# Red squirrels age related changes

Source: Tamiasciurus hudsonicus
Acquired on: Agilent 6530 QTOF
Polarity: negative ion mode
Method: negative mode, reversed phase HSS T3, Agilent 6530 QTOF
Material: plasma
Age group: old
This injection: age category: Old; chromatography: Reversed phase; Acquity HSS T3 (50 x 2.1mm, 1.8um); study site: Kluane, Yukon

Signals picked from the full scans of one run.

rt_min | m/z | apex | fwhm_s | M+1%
1.55 | 245.061 | 4.6e3 | 7 | -
1.55 | 311.137 | 2.5e3 | 6 | -
1.55 | 324.097 | 1.9e3 | 8 | -
1.55 | 115.039 | 1.8e3 | 6 | -
1.55 | 239.019 | 1.7e3 | 10 | -
1.55 | 385.099 | 1.7e3 | 4 | -
1.55 | 277.085 | 1.3e3 | 8 | -
1.56 | 163.055 | 1.6e3 | 14 | -
1.57 | 359.099 | 2.4e3 | 5 | -
1.57 | 143.035 | 1.5e3 | 10 | -
1.58 | 113.022 | 4.0e3 | 7 | -
1.58 | 475.168 | 3.6e3 | 6 | 25
1.58 | 175.061 | 3.1e3 | 9 | -
1.58 | 157.047 | 1.7e3 | 8 | -
1.59 | 162.050 | 2.8e3 | 2 | -
1.59 | 165.037 | 2.6e3 | 11 | -
1.59 | 275.075 | 1.7e3 | 6 | -
1.59 | 361.106 | 1.5e3 | 5 | -
1.60 | 265.043 | 4.3e3 | 13 | -
1.60 | 216.040 | 1.4e3 | 7 | -
1.61 | 174.077 | 3.7e3 | 9 | -
1.61 | 260.045 | 1.6e3 | 7 | -
1.61 | 250.037 | 1.5e3 | 10 | -
1.61 | 256.026 | 1.4e3 | 9 | -
1.62 | 147.065 | 7.5e3 | 7 | 9
1.62 | 255.960 | 4.0e3 | 12 | -
1.62 | 188.046 | 3.8e3 | 9 | -
1.62 | 159.029 | 3.5e3 | 9 | -
1.62 | 462.240 | 3.2e3 | 4 | 27
1.62 | 547.330 | 2.7e3 | 5 | -
1.62 | 257.957 | 2.5e3 | 12 | -
1.62 | 377.149 | 1.6e3 | 4 | 25
1.62 | 265.988 | 1.4e3 | 11 | -
1.63 | 283.162 | 4.6e3 | 5 | 16
1.63 | 164.835 | 3.7e3 | 64 | -
1.63 | 310.149 | 2.3e3 | 11 | -
1.63 | 226.073 | 2.3e3 | 11 | -
1.63 | 205.034 | 2.1e3 | 9 | -
1.63 | 266.059 | 2.0e3 | 8 | -
1.63 | 351.075 | 1.8e3 | 9 | 33
1.63 | 351.147 | 1.8e3 | 5 | -
1.63 | 576.282 | 1.3e3 | 4 | -
1.64 | 145.052 | 3.6e3 | 8 | -
1.64 | 420.149 | 2.5e3 | 7 | 23
1.64 | 264.053 | 1.5e3 | 7 | -
1.64 | 151.009 | 2.6e3 | 6 | -
1.64 | 283.099 | 1.9e3 | 9 | -
1.65 | 229.068 | 2.3e3 | 6 | -
1.66 | 177.076 | 2.9e3 | 7 | -
1.66 | 244.046 | 1.5e3 | 6 | -
1.68 | 379.081 | 1.8e3 | 6 | -
1.69 | 187.029 | 1.9e3 | 6 | -
1.69 | 244.042 | 1.3e3 | 4 | -
1.71 | 197.051 | 3.4e3 | 6 | -
1.71 | 157.012 | 1.9e3 | 14 | -
1.71 | 164.943 | 1.8e3 | 5 | -
1.73 | 273.072 | 3.1e3 | 7 | -
1.73 | 128.054 | 3.1e3 | 10 | -
1.73 | 191.020 | 2.0e3 | 9 | -
1.73 | 227.067 | 1.5e3 | 11 | -
1.74 | 313.095 | 2.7e3 | 3 | -
1.74 | 187.026 | 2.5e3 | 10 | -
1.79 | 356.120 | 1.7e3 | 9 | -
1.79 | 357.102 | 3.0e3 | 5 | -
1.79 | 275.075 | 1.4e3 | 6 | -
1.80 | 142.050 | 3.6e3 | 6 | -
1.80 | 157.011 | 1.7e3 | 6 | -
1.80 | 266.089 | 1.7e3 | 7 | -
1.80 | 134.048 | 1.5e3 | 8 | -
1.81 | 219.078 | 2.9e3 | 10 | -
1.81 | 243.092 | 1.5e3 | 5 | -
1.82 | 371.122 | 8.3e3 | 6 | 22
1.82 | 475.168 | 5.4e3 | 4 | 21
1.82 | 370.137 | 4.6e3 | 7 | -
1.82 | 203.055 | 4.5e3 | 5 | 13
1.82 | 497.151 | 1.7e3 | 5 | -
1.83 | 534.170 | 3.4e3 | 6 | -
1.83 | 283.095 | 2.3e3 | 7 | -
1.86 | 357.096 | 4.1e3 | 6 | 18
1.86 | 397.032 | 2.2e3 | 8 | -
1.86 | 677.088 | 1.5e3 | 8 | 37
1.87 | 586.142 | 6.1e3 | 5 | 27
1.87 | 387.022 | 5.9e3 | 14 | 15
1.87 | 615.095 | 4.9e3 | 7 | 26
1.87 | 573.129 | 2.2e3 | 5 | 27
1.87 | 655.105 | 2.0e3 | 7 | 34
1.87 | 393.018 | 1.6e3 | 17 | -
1.87 | 330.069 | 1.4e3 | 3 | -
1.88 | 825.216 | 8.7e3 | 4 | 44
1.88 | 593.113 | 7.9e3 | 6 | 26
1.88 | 847.198 | 4.9e3 | 4 | 39
1.88 | 818.246 | 4.1e3 | 4 | 46
1.88 | 571.131 | 4.0e3 | 4 | -
1.88 | 318.062 | 3.0e3 | 10 | 23
1.88 | 572.144 | 2.8e3 | 5 | -
1.88 | 803.233 | 2.2e3 | 4 | 35
1.88 | 268.222 | 1.8e3 | 7 | -
1.88 | 840.227 | 1.6e3 | 4 | -
1.88 | 608.124 | 1.5e3 | 6 | -
1.88 | 391.939 | 1.4e3 | 5 | -
